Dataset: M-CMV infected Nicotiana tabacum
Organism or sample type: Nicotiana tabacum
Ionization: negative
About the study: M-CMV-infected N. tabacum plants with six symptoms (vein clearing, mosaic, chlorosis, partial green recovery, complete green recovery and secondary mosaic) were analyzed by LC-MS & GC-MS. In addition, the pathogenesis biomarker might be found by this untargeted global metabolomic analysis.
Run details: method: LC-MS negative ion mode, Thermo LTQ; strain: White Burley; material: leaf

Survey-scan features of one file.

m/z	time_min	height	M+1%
305.1	1.49	1.1e3	-
329.1	1.49	6.7e2	-
392.1	1.49	6.3e2	-
515.3	1.50	3.5e3	23
352.8	1.50	3.2e3	21
257.2	1.50	1.4e3	-
500.3	1.50	1.2e3	33
292.4	1.50	7.7e2	-
142.1	1.50	4.3e3	-
293.2	1.50	3.0e3	-
634.2	1.50	8.7e2	49
607.9	1.50	6.7e2	-
335.2	1.51	2.7e3	-
246.1	1.51	8.7e2	-
307.0	1.51	7.3e2	-
296.2	1.52	8.7e2	-
383.1	1.52	6.6e2	-
515.3	1.53	2.1e3	-
890.8	1.53	7.7e2	-
309.1	1.53	7.0e2	-
267.1	1.54	2.6e3	-
367.1	1.54	1.7e3	15
548.1	1.54	1.6e3	27
250.2	1.54	2.6e3	-
357.3	1.54	9.9e2	-
388.4	1.54	6.3e2	-
563.2	1.55	6.7e2	48
382.2	1.56	2.2e3	-
317.7	1.56	7.4e2	-
286.1	1.56	6.9e2	-
359.1	1.56	6.5e2	-
727.3	1.57	3.2e3	30
377.2	1.57	1.3e3	-
363.1	1.57	9.7e2	-
423.1	1.57	7.2e2	-
518.4	1.57	6.8e2	-
484.8	1.58	9.2e2	-
544.1	1.58	7.6e2	51
828.2	1.58	7.5e2	-
295.1	1.58	1.3e3	-
246.5	1.58	8.5e2	-
358.1	1.58	8.2e2	-
340.0	1.58	6.8e2	-
250.9	1.59	4.6e3	16
259.0	1.59	7.7e2	-
180.0	1.60	5.4e3	-
269.1	1.60	4.4e3	22
170.0	1.60	4.3e3	-
331.8	1.60	3.5e3	-
206.3	1.60	1.5e3	-
268.4	1.60	1.1e3	-
196.0	1.60	9.8e2	-
392.5	1.60	6.7e2	-
331.2	1.61	7.4e2	-
175.0	1.62	2.1e3	-
290.1	1.62	1.9e3	-
217.1	1.62	1.6e3	-
380.2	1.63	1.6e3	-
373.1	1.63	1.6e3	38
421.3	1.63	8.7e2	-
335.1	1.63	7.5e2	-
666.3	1.63	2.9e3	30
281.1	1.63	1.9e3	-
379.3	1.63	1.1e3	-
552.3	1.63	9.8e2	-
250.5	1.64	1.8e3	-
160.1	1.64	1.3e3	-
325.3	1.64	8.6e2	-
110.1	1.65	1.2e3	-
222.1	1.66	2.4e3	-
291.1	1.66	1.4e3	-
278.2	1.66	7.6e2	-
713.8	1.66	6.8e2	-
420.3	1.67	8.1e2	-
402.8	1.67	7.9e2	-
445.2	1.67	6.9e2	-
419.3	1.67	6.7e2	-
371.3	1.67	6.7e2	-
228.1	1.67	1.6e3	-
418.3	1.67	9.8e2	-
473.3	1.68	3.5e3	-
309.2	1.68	2.8e3	16
353.0	1.68	2.0e3	23
266.1	1.68	1.9e3	-
352.3	1.68	1.7e3	-
417.2	1.68	1.6e3	-
391.2	1.68	9.4e2	-
505.2	1.68	8.9e2	-
319.7	1.68	7.1e2	-
511.1	1.68	6.9e2	-
369.2	1.70	4.9e3	18
301.1	1.70	2.5e3	22
82.5	1.70	1.6e3	-
384.2	1.71	3.7e3	41
251.0	1.71	2.7e3	-
297.2	1.71	2.1e3	25
367.2	1.71	1.5e3	32
279.1	1.71	1.0e3	-
361.2	1.71	7.6e2	-
571.3	1.71	7.0e2	-
